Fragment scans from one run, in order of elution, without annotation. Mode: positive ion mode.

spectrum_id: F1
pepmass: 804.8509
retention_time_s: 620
peak_mz: [430.9105, 226.9527, 498.8911, 634.8737, 362.9319, 227.9624, 135.0003, 294.9378, 295.9359, 158.9683, 420.8881, 463.8891, 669.1846, 291.1182, 447.8787, 531.8661, 469.9352, 608.8857]
rel_int: [100, 62, 49, 29, 25, 21, 18, 18, 18, 16, 16, 16, 16, 15, 15, 15, 15, 15]

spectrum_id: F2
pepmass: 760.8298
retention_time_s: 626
peak_mz: [226.9511, 362.9288, 227.9585, 352.9093, 200.9505, 420.8927, 495.5678, 494.5678, 336.9256, 472.9121, 495.6630, 135.0061, 540.8904, 413.2755, 757.4459, 216.9354, 366.8965, 350.2354]
rel_int: [100, 41, 36, 30, 29, 28, 28, 25, 25, 19, 19, 18, 18, 18, 18, 18, 17, 17]

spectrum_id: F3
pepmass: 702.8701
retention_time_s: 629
peak_mz: [226.9512, 362.9238, 430.9133, 158.9632, 294.9395, 432.9116, 227.9562, 363.9473, 123.0452, 524.9180, 265.9670, 244.9567, 498.8910, 90.9752, 200.9563, 378.8932]
rel_int: [100, 33, 21, 11, 9, 6, 6, 5, 4, 4, 3, 3, 3, 3, 3, 3]

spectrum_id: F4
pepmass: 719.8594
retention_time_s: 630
peak_mz: [226.9513, 378.9161, 243.9397, 447.8944, 158.9653, 336.9201, 362.9314, 200.9491, 379.9135, 310.9263, 401.9346, 661.9104, 717.1418, 404.9038, 506.8918, 244.9412, 458.9052, 543.9969]
rel_int: [100, 31, 30, 29, 27, 23, 22, 20, 19, 18, 18, 17, 17, 16, 16, 16, 16, 16]

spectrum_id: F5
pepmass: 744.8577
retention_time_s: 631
peak_mz: [226.9517, 472.8985, 540.8784, 336.9241, 362.9239, 608.8753, 200.9483, 685.5883, 404.9081, 610.8915, 201.9645, 607.9094, 268.9445, 329.3282, 473.9066, 406.9201, 609.8099, 650.8828]
rel_int: [100, 91, 41, 40, 38, 28, 24, 20, 19, 19, 19, 19, 18, 18, 18, 18, 17, 17]

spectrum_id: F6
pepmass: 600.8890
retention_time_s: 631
peak_mz: [226.9503, 362.9214, 430.9126, 294.9287, 129.9837, 498.8962, 258.9075, 554.3168, 437.3363, 448.8774, 326.0248, 336.9154, 273.0806, 533.4324, 281.1940, 464.3393, 227.9504, 566.8895]
rel_int: [100, 28, 24, 16, 14, 12, 12, 11, 9, 9, 9, 9, 9, 9, 9, 9, 9, 9]

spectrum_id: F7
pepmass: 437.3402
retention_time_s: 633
peak_mz: [437.3377, 371.1450, 118.0013, 172.0425, 201.1605, 184.8949, 421.2829, 375.2047, 422.2474, 434.2316, 174.9625, 399.3387, 433.2245, 369.1463]
rel_int: [100, 14, 13, 12, 12, 12, 8, 8, 8, 7, 7, 7, 6, 4]

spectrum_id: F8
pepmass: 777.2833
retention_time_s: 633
peak_mz: [226.9534, 437.3377, 573.3168, 362.9302, 438.3395, 505.3277, 265.9600, 158.9678, 494.5620, 583.9248, 499.9109, 184.0840, 436.1829, 430.9240, 218.9296, 294.9312, 580.2708, 336.9182]
rel_int: [100, 64, 59, 33, 31, 24, 21, 20, 17, 15, 14, 14, 13, 13, 12, 12, 12, 12]

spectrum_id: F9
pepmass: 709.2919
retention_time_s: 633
peak_mz: [437.3377, 438.3415, 158.9646, 573.3153, 226.9541, 505.3265, 667.2442, 707.4497, 506.3305, 494.5617, 671.2293, 152.9944, 514.9059, 339.1099, 362.9173, 216.9142, 678.2806, 646.5312]
rel_int: [100, 36, 27, 25, 17, 14, 14, 14, 13, 12, 11, 10, 9, 9, 8, 8, 8, 8]

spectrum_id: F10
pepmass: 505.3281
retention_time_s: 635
peak_mz: [437.3372, 438.3441, 158.9639, 436.2690, 503.3491, 439.3471, 471.3963, 256.2670, 371.1546, 252.8716, 437.4711, 226.9456, 243.9554, 503.2389, 503.3103, 369.1835, 207.1397, 192.9802]
rel_int: [100, 27, 20, 19, 13, 12, 11, 11, 11, 11, 11, 10, 9, 9, 9, 9, 9, 8]

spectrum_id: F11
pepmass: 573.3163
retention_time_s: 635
peak_mz: [437.3351, 438.3299, 265.9668, 437.2006, 158.9612, 446.2644, 200.9511, 243.9412, 435.1639, 306.2342, 437.2422, 517.2327, 379.9097, 226.9537, 335.2864, 335.3556, 216.9165, 302.2042]
rel_int: [100, 26, 19, 17, 17, 16, 16, 16, 16, 15, 14, 14, 14, 14, 14, 14, 13, 13]

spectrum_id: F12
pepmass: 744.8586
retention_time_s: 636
peak_mz: [226.9537, 472.9041, 404.9158, 608.8781, 242.9263, 540.8895, 158.9664, 336.9270, 469.9357, 362.9282, 430.9147, 537.9313, 474.9398, 742.4832, 473.9200, 566.8701, 334.9566, 498.9118]
rel_int: [100, 29, 28, 27, 26, 26, 21, 21, 18, 18, 18, 17, 16, 15, 14, 14, 13, 13]

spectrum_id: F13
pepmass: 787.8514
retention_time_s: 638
peak_mz: [226.9532, 379.9226, 362.9313, 447.9064, 158.9599, 430.9012, 242.9305, 431.9222, 265.9604, 243.9426, 328.2671, 392.9196, 87.0438, 472.8900, 583.8933, 311.9269, 732.5091, 461.2828]
rel_int: [100, 63, 45, 39, 34, 31, 30, 29, 27, 25, 23, 22, 21, 21, 21, 20, 20, 19]

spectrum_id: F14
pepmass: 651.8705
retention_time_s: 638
peak_mz: [226.9527, 243.9438, 649.4567, 158.9659, 495.5882, 310.9362, 399.1732, 362.9265, 242.9303, 649.5988, 229.0086, 200.9547, 336.9341, 311.9252, 473.8872, 90.9772, 262.1740, 192.9510]
rel_int: [100, 36, 31, 25, 18, 17, 17, 16, 16, 16, 16, 16, 16, 15, 15, 14, 13, 13]

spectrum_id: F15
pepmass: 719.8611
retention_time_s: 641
peak_mz: [226.9507, 362.9215, 311.9273, 174.9361, 242.9243, 158.9654, 447.8989, 472.9411, 470.9307, 336.9243, 379.9141, 243.9388, 227.9487, 129.9890, 422.9262, 717.9180, 321.8573, 582.8619]
rel_int: [100, 67, 32, 30, 29, 29, 26, 21, 21, 19, 19, 18, 17, 17, 17, 17, 16, 16]

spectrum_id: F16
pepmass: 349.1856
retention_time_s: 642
peak_mz: [349.1850, 145.9606, 320.1818, 242.0606, 159.1225, 266.0445]
rel_int: [100, 17, 15, 14, 14, 12]

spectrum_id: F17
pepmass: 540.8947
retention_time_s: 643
peak_mz: [200.9520, 135.0005, 158.9617, 184.0803, 130.9568, 226.9517, 336.9129, 173.0793, 263.1392, 381.1862, 255.1303, 538.3627, 90.9745, 134.0195, 265.9716, 466.3620, 539.3282, 197.9994]
rel_int: [100, 26, 23, 13, 12, 11, 11, 11, 11, 10, 10, 10, 9, 9, 9, 9, 9, 9]

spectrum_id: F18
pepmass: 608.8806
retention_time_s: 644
peak_mz: [336.9237, 200.9529, 226.9507, 404.9169, 265.9626, 362.9308, 201.9538, 378.8978, 447.8984, 338.9622, 294.9391, 515.8981, 404.9646, 236.9379, 473.9229, 363.1701, 270.9643, 339.0648]
rel_int: [100, 63, 51, 47, 26, 25, 23, 20, 18, 17, 17, 17, 16, 15, 15, 15, 15, 14]

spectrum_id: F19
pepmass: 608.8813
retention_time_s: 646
peak_mz: [336.9292, 200.9563, 226.9517, 265.9620, 270.9760, 268.9620, 378.9116, 294.9299, 311.9291, 514.9489, 264.2018, 427.9159, 430.9229, 402.9679, 277.1869, 449.9161, 541.2070, 243.9603]
rel_int: [100, 93, 45, 31, 30, 28, 24, 21, 21, 20, 19, 19, 19, 18, 17, 17, 17, 16]

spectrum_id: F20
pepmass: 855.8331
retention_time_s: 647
peak_mz: [226.9537, 498.9131, 430.9095, 582.8844, 469.9535, 447.9147, 379.9207, 362.9299, 219.1015, 494.5696, 451.3779, 159.9653, 294.9453, 511.9186, 469.9233, 265.9678, 362.9683, 396.3199]
rel_int: [100, 44, 40, 39, 35, 33, 32, 31, 23, 23, 22, 22, 22, 22, 21, 20, 20, 20]

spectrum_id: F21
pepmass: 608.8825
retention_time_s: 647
peak_mz: [336.9315, 200.9546, 226.9550, 158.9656, 404.9192, 265.9617, 362.9247, 266.9673, 270.9796, 401.9385, 227.9563, 447.9055, 472.9012, 310.1816, 337.9184, 479.3891, 569.0015, 580.0396]
rel_int: [100, 84, 62, 53, 48, 36, 31, 24, 21, 19, 19, 18, 17, 15, 15, 15, 14, 14]

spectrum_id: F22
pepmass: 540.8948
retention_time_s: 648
peak_mz: [200.9544, 226.9510, 129.9853, 266.9740, 282.2866, 228.9520, 202.9906, 201.9642, 202.9593, 230.9498, 158.9703, 255.0633, 265.9643, 90.9775, 134.0556, 160.9664, 300.2865, 159.9605]
rel_int: [100, 43, 29, 17, 13, 13, 13, 12, 12, 12, 11, 11, 11, 11, 11, 11, 11, 10]

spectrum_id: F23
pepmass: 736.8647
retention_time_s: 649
peak_mz: [226.9533, 430.9118, 362.9279, 702.8633, 294.9459, 158.9673, 704.8786, 498.9024, 566.8814, 634.8775, 259.1245, 378.9001, 242.9258, 413.2592, 603.0718, 200.9514, 228.9602, 235.1263]
rel_int: [100, 63, 62, 35, 31, 26, 22, 22, 20, 19, 17, 17, 16, 15, 15, 15, 15, 14]

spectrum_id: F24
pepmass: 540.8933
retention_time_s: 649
peak_mz: [200.9529, 226.9515, 336.9322, 404.9052, 405.9168, 130.9920, 430.9091, 268.9615, 265.9625, 538.5701, 335.1133, 476.9633, 197.9701, 226.9830, 500.3662, 239.0855, 203.2382, 524.4207]
rel_int: [100, 32, 26, 16, 14, 14, 14, 13, 11, 11, 10, 10, 9, 9, 9, 9, 9, 9]

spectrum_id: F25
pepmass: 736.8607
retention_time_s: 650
peak_mz: [226.9521, 430.9141, 362.9298, 566.8826, 702.8736, 228.9538, 498.9055, 495.5647, 503.9376, 461.9272, 159.9663, 681.3843, 284.0132, 437.1982, 702.8383, 294.9413, 568.8940, 311.9279]
rel_int: [100, 57, 36, 35, 23, 22, 17, 16, 15, 15, 14, 14, 14, 14, 14, 13, 13, 12]

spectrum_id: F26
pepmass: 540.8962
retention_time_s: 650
peak_mz: [200.9528, 226.9536, 158.9638, 539.3130, 135.0035, 369.1696, 538.2690, 129.9824, 498.9819, 269.0198, 326.9011, 197.9755, 277.1262, 265.9773, 341.0481, 336.9306, 499.2664, 268.9643]
rel_int: [100, 40, 17, 16, 16, 14, 13, 13, 13, 12, 12, 12, 12, 12, 12, 10, 10, 10]

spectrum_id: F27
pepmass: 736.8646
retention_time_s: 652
peak_mz: [226.9528, 430.9108, 362.9306, 566.8854, 394.8927, 158.9630, 634.8774, 494.5594, 565.9301, 226.9912, 579.9156, 639.0631, 531.8463, 376.1302, 396.9161, 200.9600, 228.9564, 603.4265]
rel_int: [100, 54, 34, 22, 21, 19, 18, 17, 17, 15, 14, 14, 14, 13, 12, 12, 12, 11]

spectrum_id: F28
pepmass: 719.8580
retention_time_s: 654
peak_mz: [226.9515, 158.9617, 243.9416, 362.9273, 265.9692, 447.9083, 310.9206, 242.9256, 200.9522, 336.9283, 605.9316, 472.9042, 469.9246, 106.9529, 269.9600, 446.9211, 129.9843, 353.0963]
rel_int: [100, 53, 41, 29, 26, 25, 25, 24, 23, 21, 21, 19, 19, 18, 18, 17, 16, 16]

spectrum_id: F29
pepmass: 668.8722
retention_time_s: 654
peak_mz: [226.9523, 430.9155, 362.9223, 294.9393, 498.9079, 465.2226, 634.8914, 158.9693, 350.3419, 159.9620, 604.4287, 632.9196, 426.2886, 327.0657, 469.9290, 566.8438, 432.9053, 111.9117]
rel_int: [100, 59, 36, 26, 19, 16, 15, 13, 13, 12, 11, 11, 11, 11, 11, 11, 11, 10]

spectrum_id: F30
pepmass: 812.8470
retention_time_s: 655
peak_mz: [226.9508, 605.9092, 498.9040, 608.8718, 404.9086, 472.9016, 150.1290, 362.9333, 294.9429, 540.8988, 576.3121, 474.9467, 470.9218, 505.0314, 270.9714, 583.8969, 473.9237, 702.8725]
rel_int: [100, 52, 45, 35, 34, 30, 28, 28, 27, 26, 24, 24, 23, 22, 21, 21, 20, 20]

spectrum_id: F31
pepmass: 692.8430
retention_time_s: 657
peak_mz: [226.9484, 362.9223, 158.9644, 216.9209, 135.0030, 503.9062, 352.9051, 294.9402, 284.2991, 336.9220, 228.9585, 218.9249, 336.9453, 410.8552, 421.9118, 129.9858, 421.8843, 243.9448]
rel_int: [100, 55, 52, 49, 39, 29, 28, 24, 23, 19, 18, 17, 17, 17, 16, 16, 15, 15]

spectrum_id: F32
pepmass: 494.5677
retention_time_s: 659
peak_mz: [494.5627, 323.1570, 282.1031, 291.0678, 325.1313, 357.2359, 158.9643, 263.1168, 238.1185, 319.2266, 456.2066, 381.1670, 313.1682, 298.9191, 490.7932, 492.3174, 492.7217, 200.9564]
rel_int: [100, 4, 4, 4, 4, 3, 3, 3, 3, 3, 3, 3, 3, 3, 3, 2, 2, 2]

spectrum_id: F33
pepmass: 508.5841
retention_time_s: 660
peak_mz: [508.5806, 200.9507, 239.0230, 226.9555, 371.1618, 135.0194, 256.2992, 475.7798, 242.2798, 158.9642, 219.1295, 284.3311, 506.3338, 238.9491, 295.1573, 327.1449, 372.1918, 505.2416]
rel_int: [100, 11, 10, 9, 9, 9, 9, 8, 7, 7, 7, 7, 7, 6, 6, 6, 6, 6]

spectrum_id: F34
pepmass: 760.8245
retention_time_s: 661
peak_mz: [226.9517, 352.9001, 420.8819, 216.9252, 362.9305, 294.9340, 353.9158, 354.8955, 300.9188, 425.1430, 284.9052, 336.9249, 554.3290, 265.9538, 469.9156, 540.8779, 158.9643, 337.9413]
rel_int: [100, 44, 26, 24, 24, 23, 23, 21, 19, 16, 15, 15, 15, 15, 14, 14, 13, 13]

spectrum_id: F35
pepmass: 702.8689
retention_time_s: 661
peak_mz: [226.9516, 362.9265, 430.9131, 294.9379, 158.9639, 227.9558, 228.9516, 363.9353]
rel_int: [100, 31, 14, 11, 10, 4, 4, 3]

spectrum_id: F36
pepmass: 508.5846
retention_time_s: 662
peak_mz: [508.5805, 158.9652, 506.3387, 353.1858, 373.1558, 484.1680, 487.3349, 129.9865, 438.2042, 203.0670, 200.9475, 226.9668, 306.9766, 304.9749, 337.1622, 371.1555, 371.2092, 314.2827]
rel_int: [100, 14, 8, 8, 8, 8, 7, 7, 7, 7, 7, 7, 7, 7, 7, 7, 6, 6]

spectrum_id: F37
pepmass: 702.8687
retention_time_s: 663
peak_mz: [226.9514, 362.9242, 294.9369, 430.9118, 158.9625, 227.9576, 498.8977, 432.9096]
rel_int: [100, 35, 18, 13, 8, 6, 5, 3]

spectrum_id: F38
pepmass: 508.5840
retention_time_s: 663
peak_mz: [508.5771, 226.9516, 311.9221, 235.1272, 163.0720, 244.2623, 227.1369, 181.0844, 242.2851, 270.3283, 158.9644, 321.8591, 371.1617, 469.3315, 320.9493, 403.9388, 441.3701, 295.1530]
rel_int: [100, 13, 10, 10, 9, 9, 8, 8, 8, 8, 8, 7, 7, 7, 7, 7, 7, 6]

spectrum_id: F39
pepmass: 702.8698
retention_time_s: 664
peak_mz: [226.9508, 362.9240, 430.9152, 158.9647, 294.9385, 227.9529, 498.9018, 228.9539]
rel_int: [100, 36, 13, 10, 8, 7, 5, 3]

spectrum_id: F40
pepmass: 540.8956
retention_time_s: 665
peak_mz: [200.9524, 336.9272, 226.9482, 243.9393, 265.9606, 242.9270, 539.3467, 430.8933, 378.9165, 362.9333, 270.9691, 497.2421, 401.9499, 264.9340, 268.9464, 350.8177, 504.3143, 406.9447]
rel_int: [100, 56, 51, 27, 19, 16, 15, 15, 13, 13, 13, 13, 12, 12, 12, 12, 12, 12]

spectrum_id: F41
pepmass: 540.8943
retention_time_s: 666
peak_mz: [200.9541, 226.9536, 265.9639, 135.0056, 538.5232, 133.9858, 336.9306, 129.9898, 496.9880, 244.9459, 197.9686, 279.1542, 355.2622, 538.5971, 201.9548, 280.2926, 362.9140, 434.8835]
rel_int: [100, 63, 52, 17, 16, 15, 15, 15, 14, 14, 13, 13, 13, 13, 12, 12, 12, 12]

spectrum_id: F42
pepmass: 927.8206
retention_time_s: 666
peak_mz: [226.9516, 362.9240, 790.5826, 158.9604, 454.8501, 294.9397, 330.9255, 586.5398, 270.9806, 812.8212, 559.5015, 634.8873, 790.5687, 770.8404, 430.9062, 636.8879, 379.9308, 507.5495]
rel_int: [100, 37, 20, 19, 18, 16, 15, 13, 13, 13, 13, 13, 13, 12, 11, 11, 11, 11]

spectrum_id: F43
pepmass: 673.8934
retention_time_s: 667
peak_mz: [226.9537, 336.9289, 200.9529, 265.9631, 158.9651, 404.9099, 362.9248, 671.9532, 268.9419, 179.9497, 312.2941, 426.9564, 609.5846, 474.1685, 242.9255, 622.4269, 376.8730, 511.8726]
rel_int: [100, 60, 57, 51, 20, 18, 14, 14, 13, 12, 12, 12, 12, 11, 11, 11, 11, 10]

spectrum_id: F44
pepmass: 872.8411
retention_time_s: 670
peak_mz: [226.9533, 362.9340, 498.9035, 838.8387, 430.9132, 294.9385, 158.9635, 227.9522, 227.2466, 530.8566, 599.5330, 393.2990, 431.9113, 447.9075, 488.8625, 491.2856, 702.8663, 702.9557]
rel_int: [100, 32, 22, 22, 20, 19, 18, 16, 15, 14, 14, 14, 14, 14, 14, 13, 13, 13]

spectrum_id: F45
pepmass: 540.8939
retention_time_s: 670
peak_mz: [200.9531, 226.9546, 158.9631, 304.0905, 502.8929, 107.9683, 243.9502, 265.9622, 269.9085, 135.0069, 201.9676, 231.0848, 508.2357, 173.0830, 237.1168, 175.9513, 171.0598, 129.9855]
rel_int: [100, 39, 29, 20, 20, 16, 16, 15, 15, 15, 15, 14, 14, 13, 13, 13, 12, 11]

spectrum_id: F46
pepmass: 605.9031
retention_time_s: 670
peak_mz: [226.9551, 265.9622, 200.9530, 129.9881, 362.9254, 336.9202, 107.9662, 474.8744, 235.1321, 294.9565, 536.3317, 565.1315, 300.8992, 158.9718, 184.8898, 393.2974, 228.9599, 135.0013]
rel_int: [100, 85, 70, 22, 14, 14, 13, 11, 11, 10, 10, 10, 10, 9, 9, 9, 9, 8]

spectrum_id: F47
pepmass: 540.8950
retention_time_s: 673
peak_mz: [200.9521, 135.0028, 158.9654, 194.0871, 226.9841, 471.2698, 185.0807, 227.9596, 324.2560, 128.9512, 129.9861, 151.9736, 226.9498, 265.9650, 405.9375, 407.2738, 239.1482, 378.9202]
rel_int: [100, 25, 19, 11, 10, 10, 9, 9, 9, 9, 9, 9, 8, 8, 8, 8, 8, 7]

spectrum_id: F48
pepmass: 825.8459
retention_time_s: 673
peak_mz: [226.9527, 362.9257, 556.8557, 430.9133, 624.8669, 692.8244, 353.1249, 418.9473, 446.8941, 228.9493, 435.8771, 270.9801, 498.8919, 744.8619, 556.8948, 823.7230, 120.0132, 364.9388]
rel_int: [100, 51, 36, 30, 19, 18, 18, 16, 16, 16, 15, 15, 15, 15, 14, 14, 14, 14]

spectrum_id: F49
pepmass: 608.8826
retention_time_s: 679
peak_mz: [336.9256, 226.9519, 200.9536, 265.9629, 362.9250, 404.9139, 430.9238, 498.9292, 136.0084, 333.9573, 174.9276, 472.9024, 270.9708, 176.9762, 243.9521, 401.9304, 532.8778, 401.9623]
rel_int: [100, 72, 68, 31, 30, 21, 17, 17, 16, 16, 15, 15, 15, 14, 14, 14, 14, 14]

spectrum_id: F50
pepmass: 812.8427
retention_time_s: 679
peak_mz: [226.9535, 537.9064, 472.8996, 430.9087, 404.9253, 469.9282, 150.1278, 605.9114, 609.8641, 294.9376, 540.8901, 676.8644, 200.9425, 498.9096, 406.9453, 309.9752, 566.8615, 369.0952]
rel_int: [100, 46, 45, 38, 32, 32, 27, 27, 26, 24, 24, 24, 22, 22, 21, 20, 20, 20]

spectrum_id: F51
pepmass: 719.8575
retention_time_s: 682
peak_mz: [226.9513, 227.9547, 242.9286, 265.9597, 379.9142, 243.9410, 378.9099, 311.9383, 158.9650, 430.9113, 336.9255, 498.8883, 404.9122, 310.9183, 294.9364, 386.9118, 420.8768, 447.1472]
rel_int: [100, 32, 32, 29, 29, 27, 25, 20, 20, 20, 19, 19, 19, 17, 16, 16, 15, 15]

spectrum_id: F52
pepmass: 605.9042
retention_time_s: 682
peak_mz: [226.9478, 200.9515, 158.9619, 265.9644, 129.9886, 227.9551, 336.9186, 208.9479, 197.9690, 135.0052, 367.1591, 266.9207, 150.1320, 270.9739, 268.9564, 90.9803, 123.0409, 216.9397]
rel_int: [100, 79, 38, 35, 31, 28, 26, 20, 19, 19, 18, 18, 18, 18, 17, 17, 17, 16]

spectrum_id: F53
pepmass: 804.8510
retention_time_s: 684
peak_mz: [226.9759, 430.9584, 498.9585, 362.9647, 566.9426, 228.9800, 158.9797, 702.9527, 394.9774, 770.9128, 249.1837, 378.9405, 530.9496, 265.9993, 242.9399, 326.9403, 397.2453, 771.9274]
rel_int: [100, 58, 50, 46, 33, 26, 25, 22, 20, 19, 15, 15, 15, 15, 14, 14, 14, 14]

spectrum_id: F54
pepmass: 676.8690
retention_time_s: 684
peak_mz: [226.9710, 200.9729, 336.9656, 430.9626, 472.9592, 265.9915, 362.9707, 401.9823, 158.9814, 404.9561, 447.9450, 498.9507, 566.9418, 362.9567, 540.9507, 380.9423, 271.0100, 381.3503]
rel_int: [100, 53, 40, 39, 31, 27, 22, 22, 21, 20, 18, 17, 16, 16, 14, 14, 13, 13]

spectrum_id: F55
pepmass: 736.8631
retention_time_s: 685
peak_mz: [226.9725, 430.9522, 362.9611, 158.9790, 566.9462, 567.9456, 634.9429, 702.9324, 498.9528, 394.9300, 227.9883, 130.0039, 499.9578, 165.0922, 487.9751, 294.9682, 404.9519, 393.9577]
rel_int: [100, 57, 43, 24, 19, 19, 17, 17, 13, 11, 10, 10, 10, 10, 10, 10, 10, 9]

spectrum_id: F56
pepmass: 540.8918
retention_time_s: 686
peak_mz: [200.9723, 158.9810, 226.9767, 135.0143, 227.9833, 130.0058, 66.9476, 337.1764, 272.1254, 539.3862, 264.9602, 239.9760, 322.1949, 310.9523, 538.6376, 338.0174, 203.0014, 477.3503]
rel_int: [100, 42, 41, 31, 19, 16, 16, 16, 15, 15, 14, 14, 14, 13, 12, 12, 12, 12]

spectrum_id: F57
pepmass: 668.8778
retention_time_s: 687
peak_mz: [226.9514, 430.9126, 362.9237, 498.9054, 158.9621, 566.8897, 227.9529, 394.8916, 634.9163, 432.9151, 634.8722, 397.2244, 242.9212, 311.2977, 666.3942, 648.1088, 544.8616, 656.9034]
rel_int: [100, 75, 65, 40, 23, 21, 18, 17, 15, 15, 15, 14, 13, 13, 13, 12, 12, 12]

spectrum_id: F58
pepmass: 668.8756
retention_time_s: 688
peak_mz: [226.9509, 430.9132, 362.9252, 566.8928, 498.9055, 158.9617, 634.8683, 294.9398, 227.0027, 259.0045, 420.8773, 531.9644, 583.5383, 363.9177, 431.9110, 174.9330, 271.0201, 242.9301]
rel_int: [100, 35, 25, 18, 15, 14, 10, 9, 8, 8, 8, 7, 7, 7, 7, 7, 6, 6]

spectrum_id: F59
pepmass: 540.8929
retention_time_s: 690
peak_mz: [200.9529, 158.9644, 226.9507, 362.9349, 174.9566, 129.9907, 243.9397, 271.0953, 338.1528, 378.9016, 227.9631, 133.9920, 201.9537, 269.0740, 379.1960, 198.9810, 138.1310, 240.9710]
rel_int: [100, 29, 27, 21, 17, 16, 16, 16, 16, 16, 15, 15, 15, 15, 14, 14, 14, 13]

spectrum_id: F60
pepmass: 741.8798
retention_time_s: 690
peak_mz: [226.9502, 336.9254, 265.9624, 158.9668, 200.9549, 333.9591, 472.9268, 404.9065, 268.9452, 401.9374, 499.9091, 312.2640, 363.2686, 242.9263, 287.1563, 432.2111, 447.9039, 502.8948]
rel_int: [100, 50, 48, 36, 27, 21, 21, 20, 18, 18, 18, 16, 16, 15, 14, 13, 13, 13]

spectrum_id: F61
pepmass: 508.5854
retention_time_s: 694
peak_mz: [508.5847, 226.9540, 371.1624, 373.1649, 158.9622, 131.0169, 222.0683, 90.9732, 339.2094, 279.1975, 506.5457, 506.2994, 238.9499, 297.1824, 505.3281, 200.9520, 315.1666, 270.3239]
rel_int: [100, 41, 21, 18, 17, 15, 15, 13, 13, 12, 12, 12, 11, 10, 10, 10, 10, 10]

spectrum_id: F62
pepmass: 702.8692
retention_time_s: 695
peak_mz: [226.9528, 362.9263, 430.9140, 294.9395, 227.9561, 158.9636, 498.9054, 566.8906]
rel_int: [100, 45, 20, 11, 7, 7, 5, 3]

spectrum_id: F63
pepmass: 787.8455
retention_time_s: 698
peak_mz: [226.9510, 430.9165, 158.9635, 362.9276, 472.8904, 378.9071, 378.9409, 294.9361, 244.9357, 626.8555, 243.9393, 270.9777, 732.5104, 447.8997, 179.0981, 381.9181, 515.9122, 498.8987]
rel_int: [100, 57, 54, 44, 35, 34, 34, 28, 27, 27, 26, 26, 24, 23, 21, 21, 21, 20]

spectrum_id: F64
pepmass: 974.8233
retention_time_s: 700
peak_mz: [430.9109, 226.9492, 566.8877, 498.9017, 362.9273, 634.8724, 702.8555, 431.9140, 90.9764, 772.8498, 838.8481, 294.9390, 770.8423, 906.8411, 568.9058, 490.8326, 566.9872, 704.8607]
rel_int: [100, 49, 45, 34, 29, 20, 15, 13, 10, 8, 8, 7, 7, 7, 7, 6, 6, 6]

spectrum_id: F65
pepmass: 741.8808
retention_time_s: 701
peak_mz: [226.9509, 265.9640, 336.9276, 556.9964, 294.9410, 200.9527, 738.5805, 447.1258, 431.2128, 256.9583, 404.9176, 473.9178, 369.1942, 362.9318, 530.8440, 605.2000, 472.9136, 739.0457]
rel_int: [100, 64, 37, 25, 23, 22, 22, 20, 19, 16, 16, 16, 15, 14, 14, 14, 14, 14]

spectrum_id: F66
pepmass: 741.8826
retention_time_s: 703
peak_mz: [265.9603, 226.9513, 336.9206, 200.9550, 401.9361, 362.9210, 469.9230, 404.9048, 433.2317, 433.0483, 268.9530, 311.2902, 637.8837, 158.9610, 242.9247, 228.9524, 375.9318, 461.0950]
rel_int: [100, 72, 58, 51, 41, 39, 30, 29, 25, 22, 22, 20, 20, 19, 19, 18, 18, 18]

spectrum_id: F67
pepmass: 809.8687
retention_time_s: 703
peak_mz: [226.9516, 362.9218, 336.9350, 401.9308, 540.8874, 404.9148, 430.9133, 469.9281, 242.9159, 184.0750, 200.9471, 147.0922, 266.9609, 642.8342, 287.0885, 702.8351, 90.9767, 337.1541]
rel_int: [100, 49, 39, 36, 31, 25, 20, 17, 16, 15, 14, 13, 13, 13, 12, 12, 12, 12]

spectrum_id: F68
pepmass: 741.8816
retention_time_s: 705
peak_mz: [265.9650, 226.9510, 433.2341, 294.9347, 362.9299, 336.9288, 404.9150, 447.9053, 431.2181, 401.9304, 200.9500, 158.9630, 313.2713, 158.9864, 498.9153, 378.9028, 129.9836, 415.2455]
rel_int: [100, 53, 50, 41, 36, 34, 34, 32, 31, 27, 27, 24, 22, 21, 18, 18, 17, 17]

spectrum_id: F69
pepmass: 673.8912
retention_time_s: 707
peak_mz: [226.9514, 200.9525, 265.9657, 158.9666, 294.9390, 336.9244, 401.9477, 362.9240, 570.8913, 153.0528, 333.9463, 446.8946, 530.8583, 228.9457, 315.1931, 379.9210, 615.5552, 129.9883]
rel_int: [100, 42, 34, 33, 32, 30, 27, 23, 22, 21, 20, 20, 19, 19, 18, 18, 18, 17]

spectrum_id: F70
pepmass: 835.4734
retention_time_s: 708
peak_mz: [173.0785, 226.9488, 430.9117, 362.9260, 498.8998, 767.4740, 768.4734, 566.8829, 294.9385, 158.9668, 159.9686, 766.4539, 227.9608, 174.0802, 769.4741, 474.9533, 770.9121, 437.1867]
rel_int: [100, 97, 88, 86, 40, 39, 30, 21, 20, 13, 11, 9, 9, 8, 8, 7, 7, 7]

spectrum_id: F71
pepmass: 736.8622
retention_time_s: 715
peak_mz: [226.9551, 362.9256, 634.8762, 430.9155, 566.8939, 158.9634, 462.8760, 431.9133, 702.8296, 557.0567, 266.9546, 432.9148, 294.9388, 381.2924, 567.8939, 635.8542, 270.9822, 498.9070]
rel_int: [100, 42, 21, 17, 16, 15, 14, 12, 11, 10, 10, 10, 9, 9, 9, 9, 8, 8]

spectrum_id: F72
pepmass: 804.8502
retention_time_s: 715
peak_mz: [226.9515, 430.9156, 362.9295, 158.9669, 566.8931, 498.9089, 634.8694, 771.8360, 499.9120, 770.9626, 532.8902, 294.9362, 364.9302, 90.9790, 401.9328, 532.8442, 531.8845, 635.8743]
rel_int: [100, 71, 67, 43, 28, 21, 20, 19, 15, 15, 14, 14, 14, 14, 13, 13, 13, 13]

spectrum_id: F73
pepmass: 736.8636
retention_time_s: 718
peak_mz: [226.9490, 362.9230, 702.8737, 430.9120, 158.9612, 634.8828, 498.9065, 294.9479, 227.9552, 566.8807, 242.9243, 362.9745, 499.9058, 524.5859, 228.9527, 531.9548, 294.9232, 523.6295]
rel_int: [100, 49, 32, 30, 22, 19, 18, 13, 10, 10, 9, 8, 8, 8, 8, 8, 8, 8]

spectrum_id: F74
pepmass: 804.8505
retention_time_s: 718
peak_mz: [226.9513, 430.9130, 362.9260, 702.8593, 294.9389, 770.8517, 566.8773, 498.9076, 634.8712, 129.9863, 227.9600, 228.9605, 158.9606, 560.5112, 468.9535, 635.8798, 336.6759, 404.9084]
rel_int: [100, 71, 62, 35, 28, 27, 24, 21, 21, 16, 16, 15, 15, 15, 15, 14, 13, 13]

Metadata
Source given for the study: Scleractinia
Instrument: maXis
Preparation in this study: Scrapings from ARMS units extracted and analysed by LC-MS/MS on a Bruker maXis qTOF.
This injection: setting: coral reef with pH gradient, Papua New Guinea; material: ARMS unit scrapings; method: maXis qTOF LC-MS
Study: Papua New Guinea pH gradient ARMS
